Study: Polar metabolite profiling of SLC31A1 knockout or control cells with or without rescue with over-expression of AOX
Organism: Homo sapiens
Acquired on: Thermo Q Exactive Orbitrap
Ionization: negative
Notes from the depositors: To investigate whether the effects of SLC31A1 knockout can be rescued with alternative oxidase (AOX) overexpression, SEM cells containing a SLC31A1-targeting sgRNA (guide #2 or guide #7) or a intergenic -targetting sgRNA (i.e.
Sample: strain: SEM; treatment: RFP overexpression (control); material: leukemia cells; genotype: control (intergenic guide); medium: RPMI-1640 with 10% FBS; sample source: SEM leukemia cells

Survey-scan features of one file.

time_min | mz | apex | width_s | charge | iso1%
2.90 | 381.970 | 1.2e6 | 26 | - | -
2.90 | 209.057 | 3.8e5 | 28 | - | -
2.90 | 257.031 | 3.4e5 | 13 | - | -
2.90 | 449.970 | 2.4e5 | 43 | - | -
2.90 | 378.988 | 2.0e5 | 16 | - | -
2.90 | 153.992 | 1.6e5 | 10 | - | -
2.90 | 222.971 | 1.0e5 | 5 | - | -
2.90 | 146.025 | 9.4e4 | 12 | - | -
2.90 | 240.052 | 9.0e4 | 5 | - | -
2.90 | 127.004 | 7.4e4 | 12 | - | -
2.90 | 125.024 | 7.2e4 | 9 | - | -
2.92 | 290.979 | 2.0e5 | 21 | - | -
2.92 | 492.878 | 9.0e4 | 40 | - | -
2.92 | 319.970 | 9.5e5 | 20 | 1 | 17
2.92 | 193.062 | 2.4e5 | 22 | - | -
2.92 | 253.047 | 1.6e5 | 20 | 1 | 7
2.92 | 179.046 | 1.3e5 | 35 | - | -
2.92 | 117.056 | 7.9e4 | 12 | - | -
2.95 | 366.971 | 2.2e5 | 18 | - | -
2.95 | 128.035 | 2.2e5 | 48 | - | -
2.95 | 279.045 | 1.4e5 | 12 | - | -
2.95 | 196.007 | 9.7e4 | 6 | - | -
2.95 | 128.009 | 8.7e4 | 10 | - | -
2.95 | 99.045 | 8.1e4 | 16 | - | -
2.95 | 275.987 | 7.9e4 | 12 | - | -
2.95 | 239.059 | 7.9e4 | 4 | - | -
2.95 | 480.892 | 7.8e4 | 16 | - | -
2.95 | 191.020 | 6.7e4 | 6 | - | -
2.97 | 382.974 | 1.9e5 | 21 | - | -
2.97 | 411.964 | 5.9e5 | 20 | - | -
2.97 | 166.999 | 4.0e5 | 19 | - | -
2.97 | 412.956 | 3.4e5 | 13 | - | -
2.97 | 192.049 | 2.4e5 | 16 | - | -
2.97 | 333.092 | 1.8e5 | 13 | 1 | 24
2.97 | 383.967 | 1.4e5 | 9 | - | -
2.97 | 150.986 | 1.3e5 | 10 | - | -
2.97 | 136.041 | 1.0e5 | 9 | - | -
2.97 | 194.007 | 9.2e4 | 7 | - | -
2.97 | 238.072 | 8.4e4 | 13 | - | -
3.00 | 124.991 | 1.3e6 | 12 | - | -
3.00 | 167.994 | 3.1e5 | 18 | - | -
3.00 | 148.988 | 3.0e5 | 9 | - | -
3.00 | 148.999 | 2.7e5 | 6 | - | -
3.00 | 106.996 | 1.3e5 | 9 | - | -
3.00 | 130.051 | 1.1e5 | 21 | - | -
3.00 | 672.911 | 1.1e5 | 13 | 1 | 41
3.00 | 110.025 | 1.1e5 | 34 | - | -
3.00 | 321.966 | 1.1e5 | 15 | - | -
3.00 | 139.051 | 1.0e5 | 6 | - | -
3.02 | 170.010 | 8.0e5 | 18 | - | -
3.02 | 153.988 | 1.6e5 | 6 | - | -
3.02 | 223.980 | 1.1e5 | 43 | - | -
3.02 | 131.071 | 7.9e4 | 10 | - | -
3.02 | 143.035 | 7.1e4 | 10 | - | -
3.05 | 162.993 | 1.6e5 | 61 | - | -
3.05 | 152.983 | 1.5e5 | 12 | - | -
3.05 | 404.931 | 1.1e5 | 15 | - | -
3.05 | 370.035 | 9.8e4 | 13 | - | -
3.05 | 248.080 | 9.6e4 | 4 | - | -
3.07 | 152.971 | 9.3e5 | 27 | - | -
3.07 | 161.009 | 4.7e5 | 12 | - | -
3.07 | 260.923 | 3.4e5 | 24 | - | -
3.07 | 216.933 | 3.3e5 | 19 | - | -
3.07 | 150.986 | 2.2e5 | 12 | - | -
3.07 | 121.983 | 2.2e5 | 66 | - | -
3.07 | 462.901 | 1.9e5 | 23 | - | -
3.07 | 106.996 | 1.8e5 | 10 | - | -
3.07 | 877.872 | 1.5e5 | 6 | - | -
3.07 | 194.006 | 1.1e5 | 13 | - | -
3.07 | 552.935 | 1.1e5 | 10 | - | -
3.07 | 393.987 | 7.8e4 | 10 | - | -
3.10 | 89.024 | 1.1e6 | 15 | - | -
3.10 | 135.030 | 9.7e5 | 12 | - | -
3.10 | 117.019 | 7.2e5 | 13 | - | -
3.10 | 122.995 | 6.2e5 | 6 | - | -
3.10 | 179.001 | 5.0e5 | 19 | - | -
3.10 | 149.000 | 4.1e5 | 9 | - | -
3.10 | 165.997 | 3.0e5 | 64 | - | -
3.10 | 171.030 | 2.2e5 | 18 | - | -
3.10 | 83.991 | 1.4e5 | 12 | - | -
3.10 | 398.002 | 1.1e5 | 21 | - | -
3.10 | 228.051 | 1.1e5 | 6 | - | -
3.10 | 413.030 | 9.1e4 | 10 | - | -
3.12 | 448.921 | 2.1e5 | 20 | - | -
3.12 | 136.994 | 8.6e5 | 46 | - | -
3.12 | 461.908 | 4.1e5 | 26 | - | -
3.12 | 71.014 | 3.1e5 | 12 | - | -
3.12 | 184.970 | 2.9e5 | 9 | - | -
3.12 | 124.003 | 2.2e5 | 12 | - | -
3.12 | 179.056 | 2.1e5 | 33 | - | -
3.12 | 766.546 | 1.8e5 | 6 | - | -
3.12 | 174.997 | 1.7e5 | 19 | - | -
3.12 | 750.550 | 9.7e4 | 6 | - | -
3.14 | 396.999 | 6.7e5 | 27 | - | -
3.14 | 426.860 | 1.8e5 | 7 | - | -
3.15 | 854.889 | 1.3e6 | 16 | - | -
3.15 | 195.004 | 7.7e5 | 73 | - | -
3.15 | 168.966 | 4.1e5 | 22 | - | -
3.15 | 154.015 | 3.6e5 | 19 | - | -
3.15 | 87.045 | 3.5e5 | 15 | - | -
